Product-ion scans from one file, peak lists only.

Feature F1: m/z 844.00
372.0000/19%
370.0000/38%
368.0000/25%
319.0000/12%
318.0000/40%
317.0000/15%
309.0000/12%
307.0000/27%
290.0000/9%
279.0000/28%
277.0000/18%
259.0000/9%
257.0000/10%
256.0000/61%
254.0000/47%
200.0000/15%
186.0000/21%
184.0000/42%
151.0000/24%
124.0000/39%
105.0000/100%
102.0000/18%

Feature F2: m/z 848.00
321.0000/9%
319.0000/24%
317.0000/30%
315.0000/15%
235.0000/14%
223.0000/6%
193.0000/6%
161.0000/6%
159.0000/30%
157.0000/37%
145.0000/14%
143.0000/51%
141.0000/42%
113.0000/11%
112.0000/19%
110.0000/21%
89.0000/27%
87.0000/78%
85.0000/89%
83.0000/100%
76.0000/20%
63.0000/33%

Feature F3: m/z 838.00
486.0000/33%
484.0000/45%
482.0000/29%
449.0000/23%
405.0000/24%
370.0000/41%
368.0000/43%
327.0000/24%
326.0000/38%
325.0000/27%
324.0000/61%
322.0000/34%
309.0000/29%
281.0000/33%
244.0000/41%
225.0000/23%
200.0000/63%
199.0000/74%
194.0000/39%
182.0000/22%
177.0000/77%
86.0000/100%

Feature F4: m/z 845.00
486.0000/20%
484.0000/22%
370.0000/21%
324.0000/20%
279.0000/30%
241.0000/26%
239.0000/19%
216.0000/20%
215.0000/42%
213.0000/33%
209.0000/34%
202.0000/21%
196.0000/21%
194.0000/41%
176.0000/43%
165.0000/100%
159.0000/72%
158.0000/39%
156.0000/27%
144.0000/48%
88.0000/34%
75.0000/27%

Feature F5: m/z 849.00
293.0000/55%
289.0000/29%
263.0000/25%
262.0000/45%
255.0000/51%
233.0000/27%
231.0000/21%
221.0000/23%
219.0000/58%
217.0000/100%
202.0000/34%
185.0000/89%
183.0000/79%
180.0000/25%
159.0000/40%
157.0000/31%
151.0000/28%
145.0000/20%
119.0000/23%
113.0000/45%
108.0000/25%
65.0000/46%

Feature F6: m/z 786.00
276.0000/4%
274.0000/9%
272.0000/9%
270.0000/5%
240.0000/5%
239.0000/7%
238.0000/7%
237.0000/8%
235.0000/6%
231.0000/5%
134.0000/7%
100.0000/16%
99.0000/11%
75.0000/5%
69.0000/100%

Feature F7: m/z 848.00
350.0000/48%
349.0000/15%
348.0000/99%
346.0000/76%
314.0000/14%
302.0000/12%
300.0000/19%
282.0000/14%
280.0000/14%
278.0000/54%
276.0000/82%
263.0000/21%
262.0000/14%
261.0000/16%
256.0000/22%
254.0000/58%
252.0000/100%
233.0000/39%
159.0000/34%
105.0000/50%
75.0000/44%
68.0000/17%

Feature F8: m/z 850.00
379.0000/16%
377.0000/29%
346.0000/18%
344.0000/57%
342.0000/100%
340.0000/62%
334.0000/11%
325.0000/14%
301.0000/18%
299.0000/29%
264.0000/29%
262.0000/20%
203.0000/13%
154.0000/39%
134.0000/54%
132.0000/34%
109.0000/29%
106.0000/23%
100.0000/12%
97.0000/36%
76.0000/42%
71.0000/49%

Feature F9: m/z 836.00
408.0000/23%
406.0000/61%
404.0000/74%
402.0000/17%
400.0000/23%
392.0000/70%
330.0000/16%
308.0000/27%
306.0000/21%
290.0000/43%
288.0000/41%
255.0000/20%
234.0000/37%
215.0000/45%
179.0000/47%
168.0000/49%
148.0000/15%
146.0000/100%
135.0000/31%
123.0000/32%
121.0000/38%
90.0000/39%

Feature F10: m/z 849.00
275.0000/30%
249.0000/25%
247.0000/50%
227.0000/16%
213.0000/17%
212.0000/19%
176.0000/17%
155.0000/14%
141.0000/28%
140.0000/14%
139.0000/100%
128.0000/35%
117.0000/27%
113.0000/25%
111.0000/35%
92.0000/35%
84.0000/13%
77.0000/33%
76.0000/14%
75.0000/29%
70.0000/27%
67.0000/40%

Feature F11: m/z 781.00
292.0000/6%
290.0000/11%
288.0000/20%
286.0000/10%
257.0000/7%
255.0000/35%
254.0000/9%
253.0000/100%
252.0000/6%
251.0000/77%
218.0000/9%
217.0000/7%
216.0000/11%
183.0000/15%
181.0000/15%
144.0000/8%
127.0000/14%
110.0000/15%
109.0000/19%
107.0000/15%
90.0000/17%
72.0000/14%

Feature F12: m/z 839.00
444.0000/51%
443.0000/25%
442.0000/90%
441.0000/26%
440.0000/100%
438.0000/38%
392.0000/26%
390.0000/26%
221.0000/29%
166.0000/27%
161.0000/27%
160.0000/27%
155.0000/26%
139.0000/46%
134.0000/24%
133.0000/32%
125.0000/25%
124.0000/34%
123.0000/32%
109.0000/35%
82.0000/51%
74.0000/38%

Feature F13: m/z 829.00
495.0000/27%
493.0000/41%
491.0000/34%
377.0000/30%
376.0000/21%
298.0000/77%
284.0000/83%
283.0000/66%
268.0000/27%
263.0000/39%
254.0000/36%
219.0000/35%
207.0000/81%
206.0000/42%
205.0000/33%
204.0000/36%
193.0000/46%
174.0000/24%
132.0000/58%
129.0000/51%
91.0000/100%
87.0000/64%

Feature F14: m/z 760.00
338.0000/17%
336.0000/49%
334.0000/50%
322.0000/9%
275.0000/10%
273.0000/20%
271.0000/21%
257.0000/16%
255.0000/14%
243.0000/13%
239.0000/7%
222.0000/59%
220.0000/100%
209.0000/9%
207.0000/12%
187.0000/9%
185.0000/25%
184.0000/8%
150.0000/54%
149.0000/23%
126.0000/13%
70.0000/13%

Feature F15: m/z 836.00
456.0000/4%
210.0000/8%
174.0000/6%
141.0000/27%
140.0000/7%
139.0000/100%
113.0000/13%
111.0000/44%
105.0000/14%
75.0000/22%

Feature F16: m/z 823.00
219.0000/46%
217.0000/45%
216.0000/39%
215.0000/68%
207.0000/60%
206.0000/40%
205.0000/45%
203.0000/40%
195.0000/63%
193.0000/100%
192.0000/58%
191.0000/38%
190.0000/39%
189.0000/71%
178.0000/37%
167.0000/44%
155.0000/55%
153.0000/54%
152.0000/45%
141.0000/46%
133.0000/53%
115.0000/74%

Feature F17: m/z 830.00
380.0000/23%
378.0000/40%
376.0000/68%
374.0000/37%
352.0000/21%
350.0000/18%
308.0000/31%
306.0000/54%
304.0000/45%
290.0000/25%
280.0000/100%
241.0000/15%
210.0000/18%
197.0000/39%
195.0000/55%
169.0000/60%
167.0000/63%
157.0000/33%
143.0000/31%
140.0000/12%
104.0000/11%
83.0000/25%

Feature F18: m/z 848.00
378.0000/30%
376.0000/37%
374.0000/20%
354.0000/23%
352.0000/28%
350.0000/19%
308.0000/33%
306.0000/32%
284.0000/37%
283.0000/20%
282.0000/100%
281.0000/17%
280.0000/100%
244.0000/20%
243.0000/17%
231.0000/30%
230.0000/16%
229.0000/30%
210.0000/25%
197.0000/24%
195.0000/28%
167.0000/31%

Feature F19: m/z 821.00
399.0000/16%
336.0000/38%
334.0000/39%
272.0000/17%
245.0000/25%
243.0000/23%
222.0000/47%
221.0000/29%
220.0000/100%
210.0000/17%
203.0000/20%
201.0000/20%
185.0000/23%
150.0000/30%
147.0000/28%
116.0000/22%
99.0000/22%
95.0000/48%
92.0000/16%
85.0000/69%
75.0000/20%
71.0000/18%

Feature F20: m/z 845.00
537.0000/5%
484.0000/100%
482.0000/30%
444.0000/6%
376.0000/7%
338.0000/6%
287.0000/7%
283.0000/13%
271.0000/9%
202.0000/8%
194.0000/14%
174.0000/20%
169.0000/14%
157.0000/24%
141.0000/46%
124.0000/11%
117.0000/47%
113.0000/19%
112.0000/22%
111.0000/14%
106.0000/51%
68.0000/36%

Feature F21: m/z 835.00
272.0000/8%
270.0000/9%
268.0000/13%
249.0000/6%
245.0000/6%
237.0000/26%
235.0000/92%
234.0000/10%
233.0000/100%
220.0000/17%
219.0000/6%
218.0000/35%
216.0000/15%
202.0000/12%
194.0000/20%
192.0000/21%
179.0000/18%
163.0000/45%
162.0000/17%
140.0000/17%
134.0000/35%
100.0000/22%

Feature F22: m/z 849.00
306.0000/74%
304.0000/63%
193.0000/48%
179.0000/87%
178.0000/72%
169.0000/70%
167.0000/71%
165.0000/99%
157.0000/68%
156.0000/49%
155.0000/65%
153.0000/62%
152.0000/66%
145.0000/64%
144.0000/76%
143.0000/90%
142.0000/57%
141.0000/80%
129.0000/82%
128.0000/100%
107.0000/74%
95.0000/78%

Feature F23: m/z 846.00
236.0000/19%
234.0000/20%
203.0000/8%
202.0000/7%
201.0000/68%
200.0000/12%
199.0000/100%
168.0000/7%
129.0000/32%
128.0000/52%
127.0000/21%
125.0000/9%
115.0000/13%
102.0000/9%
89.0000/8%
84.0000/10%
82.0000/26%
75.0000/7%
68.0000/28%
64.0000/16%
63.0000/33%
62.0000/10%

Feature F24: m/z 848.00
238.0000/5%
236.0000/20%
201.0000/57%
199.0000/100%
100.0000/4%

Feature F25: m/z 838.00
238.0000/5%
236.0000/21%
234.0000/15%
203.0000/28%
202.0000/13%
201.0000/61%
200.0000/10%
199.0000/100%
191.0000/13%
190.0000/8%
181.0000/8%
177.0000/15%
164.0000/11%
151.0000/24%
139.0000/15%
128.0000/88%
125.0000/13%
111.0000/30%
100.0000/9%
64.0000/21%

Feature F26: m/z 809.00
396.0000/16%
361.0000/19%
359.0000/19%
331.0000/18%
316.0000/17%
284.0000/32%
283.0000/31%
282.0000/28%
281.0000/45%
280.0000/28%
236.0000/22%
218.0000/22%
210.0000/16%
185.0000/30%
175.0000/41%
174.0000/14%
173.0000/20%
140.0000/27%
139.0000/24%
125.0000/100%
111.0000/54%
99.0000/45%

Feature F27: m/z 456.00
400.0000/11%
398.0000/38%
397.0000/8%
396.0000/81%
395.0000/10%
394.0000/100%
392.0000/41%
306.0000/9%
304.0000/9%
243.0000/6%
241.0000/5%
231.0000/5%
229.0000/7%
215.0000/9%
205.0000/5%
203.0000/9%
202.0000/8%
179.0000/6%
178.0000/7%
165.0000/7%
133.0000/9%
128.0000/6%
